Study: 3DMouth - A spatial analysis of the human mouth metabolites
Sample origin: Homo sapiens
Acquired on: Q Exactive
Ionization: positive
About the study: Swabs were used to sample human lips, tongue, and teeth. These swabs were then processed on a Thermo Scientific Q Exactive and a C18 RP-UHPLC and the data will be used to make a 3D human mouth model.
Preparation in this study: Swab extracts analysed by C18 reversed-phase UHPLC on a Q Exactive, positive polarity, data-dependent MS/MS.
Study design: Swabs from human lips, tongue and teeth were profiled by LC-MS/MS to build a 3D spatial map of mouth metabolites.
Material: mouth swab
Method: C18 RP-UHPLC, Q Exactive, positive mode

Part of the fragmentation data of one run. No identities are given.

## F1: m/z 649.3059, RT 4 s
strong (>30%): 155.072 217.111
medium (5-30%): 173.081 649.308 111.044 156.076 83.051 605.289
weak (<5%): 389.184 127.077 199.099 129.056 218.114 261.136 174.086 606.291 427.369 197.801 240.032

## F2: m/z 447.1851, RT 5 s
strong (>30%): 155.070 111.046 173.083
medium (5-30%): 217.111 103.040 215.094 129.056 83.050 156.075 169.052 213.078 403.165 275.115 125.025 361.030 324.132
weak (<5%): 198.779 199.193 132.938

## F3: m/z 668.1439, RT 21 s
strong (>30%): 543.131
medium (5-30%): 544.134 85.029 527.158 145.049 668.136 201.934 423.080 545.132 127.039 97.029 407.102 548.093
weak (<5%): 112.052 166.097 185.960 279.038 381.073 149.073 261.027 163.062 528.160 530.104 219.018 243.017 245.051 223.991 163.980 201.010 386.049 191.041 109.030 264.080 365.107 126.023 408.112

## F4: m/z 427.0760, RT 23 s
strong (>30%): 136.062 279.038 243.017 307.033 321.049
medium (5-30%): 201.007 261.028 219.017 297.049 158.996 98.977 348.070 177.007 367.054 143.003 161.012 84.913 170.999 182.999 280.042 97.029 116.986
weak (<5%): 298.053 244.021 189.010 322.052 237.028 308.042 279.009 85.029 137.067 130.050 325.043 177.035 202.011 262.032

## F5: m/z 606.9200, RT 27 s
strong (>30%): 136.062
medium (5-30%): 560.915 164.057 152.057 330.845 138.055 97.029
weak (<5%): 464.901 204.090 137.067 578.937 348.862 475.896 144.067 407.851 231.078 312.053 446.888 186.078 168.068 329.843 347.854 178.073 384.932 232.084 126.056 366.921 135.055

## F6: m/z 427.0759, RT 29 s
strong (>30%): 136.062
medium (5-30%): 279.039 243.017 307.033 321.048 261.028 201.007 297.048 348.069 219.017 177.007
weak (<5%): 158.998 161.015 137.067 97.030 367.061 143.004 98.977 321.013 244.023 116.987 237.030 308.040 280.047 189.009 322.057

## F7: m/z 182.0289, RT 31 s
strong (>30%): 159.013 113.964 131.974 136.076
medium (5-30%): 130.982 159.969 116.966 165.054 123.044 141.958 144.997 123.092 160.014 119.049 86.097 156.997 147.044 158.977 125.000 90.948
weak (<5%): 161.009 137.079 155.974 158.017 96.081 91.055 95.050 100.112 131.954 132.959 132.979 122.060 177.957 154.982 155.056 80.946

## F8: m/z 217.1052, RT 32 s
strong (>30%): 217.105
medium (5-30%): 155.070 173.081 111.044
weak (<5%): 85.029 129.055 200.043 83.050 101.060 172.953 156.074 199.096 174.084 194.943 87.044 89.061 114.092 190.963 127.075 159.066 154.944 85.066 83.087 112.049 113.061 89.024

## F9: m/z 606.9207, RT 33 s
strong (>30%): 136.062
medium (5-30%): 164.057 560.912 137.067 330.853 97.030
weak (<5%): 464.899 407.856 446.884 475.888 348.862 217.072 138.056 329.844 578.939 261.074 312.053 152.058

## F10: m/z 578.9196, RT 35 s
strong (>30%): 136.062 330.846 97.029
medium (5-30%): 407.849 348.856 425.867
weak (<5%): 164.058 231.077 560.924 329.841 347.854 416.445 313.849 125.976

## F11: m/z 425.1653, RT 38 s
strong (>30%): 231.085 217.070
medium (5-30%): 232.088 330.845 231.064
weak (<5%): 218.075 348.864 329.843 214.062 243.020 321.052 307.038 313.848 267.885 268.893 279.042 136.063 201.009 397.356

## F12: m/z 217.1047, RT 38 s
strong (>30%): 217.105
medium (5-30%): 155.070 173.081 111.044 194.943 200.043
weak (<5%): 129.055 83.050 156.074 101.060 100.112 89.060 199.098 172.953 174.087 101.116 87.045 127.075 85.029 89.025 114.093 85.066 113.061 142.041 191.062 112.049 195.945 201.049

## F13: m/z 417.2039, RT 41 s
strong (>30%): 192.076 209.103 155.070
medium (5-30%): 173.081 217.110 111.046 210.108 193.082
weak (<5%): 129.056 345.161 210.126 269.815 101.061 136.063 149.072 83.050 140.071 174.087 156.074 139.901 163.176 115.888

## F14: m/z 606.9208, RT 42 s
strong (>30%): 136.062
medium (5-30%): 560.925 164.058
weak (<5%): 330.851 234.291 97.030 312.054 112.007 109.070 83.980 164.046

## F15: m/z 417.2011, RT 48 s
strong (>30%): 192.076 209.103
medium (5-30%): 155.072 173.083 289.040 217.111 193.082 149.073 111.046 140.070 210.108 129.056
weak (<5%): 345.161 289.014 271.032 156.075 83.051 218.113 133.946 149.062 261.830 77.102

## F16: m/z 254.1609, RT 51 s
strong (>30%): 192.077 209.103
medium (5-30%): 193.080 210.107 149.071
weak (<5%): 89.060 192.052 175.051 133.088 213.926 103.077 209.076 239.152 193.098 195.141 87.045

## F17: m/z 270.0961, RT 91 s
strong (>30%): 123.092 270.100
medium (5-30%): 156.177 84.961 186.224 103.077 192.914
weak (<5%): 248.904 89.061 266.914 133.087 210.923 149.072 124.096 253.167 108.069 238.919 83.087 119.068

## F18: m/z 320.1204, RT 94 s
strong (>30%): 232.073 214.062 233.073 261.133 303.098 129.054
medium (5-30%): 303.147 87.045 289.129 188.082 147.999 277.099 303.882 274.018 250.905 106.847

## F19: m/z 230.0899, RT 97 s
strong (>30%): 230.094 84.960 210.924 192.914 87.045
medium (5-30%): 155.072 214.062 84.957 171.171 171.068 87.945 78.068

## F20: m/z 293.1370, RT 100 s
strong (>30%): 293.137
medium (5-30%): 202.109 193.141 141.104
weak (<5%): 243.150 173.082 84.961 143.096 87.045 233.058 125.108 103.077 214.897 201.172

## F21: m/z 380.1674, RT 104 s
strong (>30%): 214.061 202.822 160.950

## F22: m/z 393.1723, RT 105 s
strong (>30%): 393.172 149.023 150.027
medium (5-30%): 140.069
weak (<5%): 167.035 151.029 233.268 155.072 173.082 128.914 178.114 368.859 305.336 205.919 169.871

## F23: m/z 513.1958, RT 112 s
strong (>30%): 279.081
medium (5-30%): 151.034 257.050 280.085 257.099 279.053 173.018
weak (<5%): 259.075 173.081 385.097 253.055 213.023 258.051 258.104 187.008 129.054 152.038 261.075 149.018

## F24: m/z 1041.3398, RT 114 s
strong (>30%): 573.120 701.167 463.086 551.138 335.038 313.057 295.046 423.093 279.081 702.168
medium (5-30%): 574.124 467.059 445.073 552.141 807.227 464.099 485.078 151.036 529.164
weak (<5%): 336.046 359.044 424.101 446.081 185.012 468.068 296.053 651.576 600.277 206.995 278.061 375.030 252.951 274.853 207.226

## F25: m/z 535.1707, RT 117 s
strong (>30%): 279.081 301.127
medium (5-30%): 151.034 214.059 302.129 280.085 259.121 173.021
weak (<5%): 257.102 273.069 289.041 258.090 279.915 229.022 342.261 129.030 131.019 90.072

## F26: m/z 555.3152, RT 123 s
strong (>30%): 289.152
medium (5-30%): 290.155 145.075 189.063
weak (<5%): 289.122 289.107

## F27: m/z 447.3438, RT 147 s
strong (>30%): 301.059 319.069
medium (5-30%): 302.067 155.072 273.069
weak (<5%): 182.193 89.061 151.088 229.041 103.076 149.072 133.087 255.057 123.093 173.083 403.119 163.030 159.036 147.103 255.136 84.961 229.079 260.213

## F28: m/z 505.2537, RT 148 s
strong (>30%): 239.089
medium (5-30%): 309.041 289.152 240.092 291.035
weak (<5%): 290.155 89.060 145.074 182.193 133.088 273.069 189.066 289.121

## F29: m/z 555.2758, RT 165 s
strong (>30%): 555.277
weak (<5%): 276.194

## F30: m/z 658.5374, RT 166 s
strong (>30%): 205.987 175.976 266.045
medium (5-30%): 135.947 223.997 380.033 153.958 379.050 351.052 193.990 196.004
weak (<5%): 177.994 135.937 173.983 352.051 264.052 236.038 163.030 204.977 203.994 413.081 237.018 379.008 192.010 170.826 141.115

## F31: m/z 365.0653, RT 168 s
strong (>30%): 163.028 191.022 365.065
medium (5-30%): 181.038 119.002 209.033 145.017 192.026 84.960 100.991 137.012
weak (<5%): 164.031 102.970 161.012 89.060 182.042 87.044 155.070 210.037 123.092

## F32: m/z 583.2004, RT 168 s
strong (>30%): 303.095
medium (5-30%): 304.098
weak (<5%): 193.097 305.100

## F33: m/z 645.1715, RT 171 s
strong (>30%): 365.065 191.022 163.028
medium (5-30%): 366.068 383.076 209.033 181.038 145.017 599.295 119.002
weak (<5%): 192.026 384.079 164.031 100.991 84.960 367.069 251.079 600.295 233.069 137.012 207.054 277.096

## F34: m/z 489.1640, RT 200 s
strong (>30%): 251.080 489.164 273.064 361.116
medium (5-30%): 163.028 252.083 291.075 255.054 362.120 145.017
weak (<5%): 317.090 274.067 181.038 207.054 103.076 299.080 119.002 339.111 229.038 89.060 256.057 100.991 164.031 292.077 229.074 253.084

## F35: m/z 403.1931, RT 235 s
strong (>30%): 155.070
medium (5-30%): 187.096 111.044 89.060 132.055 103.076 156.076 133.086 83.050 129.055 219.076 127.075
weak (<5%): 147.101 359.170 100.053 115.077 173.080 113.060 143.072 177.114 149.073 123.093 83.087 89.025 188.103 87.045 137.061 360.181 104.080 385.248 263.107 361.189 99.045 101.072

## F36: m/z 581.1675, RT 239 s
strong (>30%): 251.080 361.117
medium (5-30%): 273.064 163.028 581.166 362.120 252.083 255.054 155.070
weak (<5%): 181.038 317.090 259.107 207.054 145.017 291.075 274.067 217.107 111.044 103.076 119.002 173.081 299.081 229.038 219.076 89.060 363.121 193.097 231.113 149.071 164.031

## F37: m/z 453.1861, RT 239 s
strong (>30%): 219.076 155.070 173.081
medium (5-30%): 217.107 261.133 236.080 111.044 220.079 237.086 156.073 175.050 281.113 453.185 83.050
weak (<5%): 325.139 218.110 435.214 174.084 263.102 175.086 127.075 435.171 199.096 262.136 193.097 89.060 129.055 101.060 157.075 193.060 107.070 391.145 147.055 273.063 303.133 214.086

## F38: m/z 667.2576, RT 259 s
strong (>30%): 667.259
medium (5-30%): 346.145 155.070 342.115
weak (<5%): 89.060 103.076 173.083 217.106 133.088 111.045 219.080 519.204 147.103 156.076 163.030 433.212 493.223 273.068 321.125 261.137 149.072 346.107 501.188 365.152 177.113 127.076

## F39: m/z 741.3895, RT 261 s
strong (>30%): 155.070 173.081
medium (5-30%): 217.107 89.060 111.044 261.133 133.086 156.073 389.180 137.060 83.050 433.206
weak (<5%): 199.096 127.075 477.233 109.065 181.086 174.084 218.110 129.055 101.060 345.154 305.159 87.045 81.070 113.060 262.136 390.184 521.259 89.024 83.086 177.112 434.210 243.122 112.048 85.065

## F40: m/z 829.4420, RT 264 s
strong (>30%): 155.070 173.081 89.060
medium (5-30%): 217.107 111.044 133.086 261.133 137.060 156.073 83.050 389.180 433.206 199.096
weak (<5%): 127.075 87.044 109.065 129.055 477.232 181.086 174.084 218.110 101.060 305.159 113.060 81.070 345.154 177.112 521.259 243.123 390.184 434.210 89.024 85.065 262.137 83.086 90.063
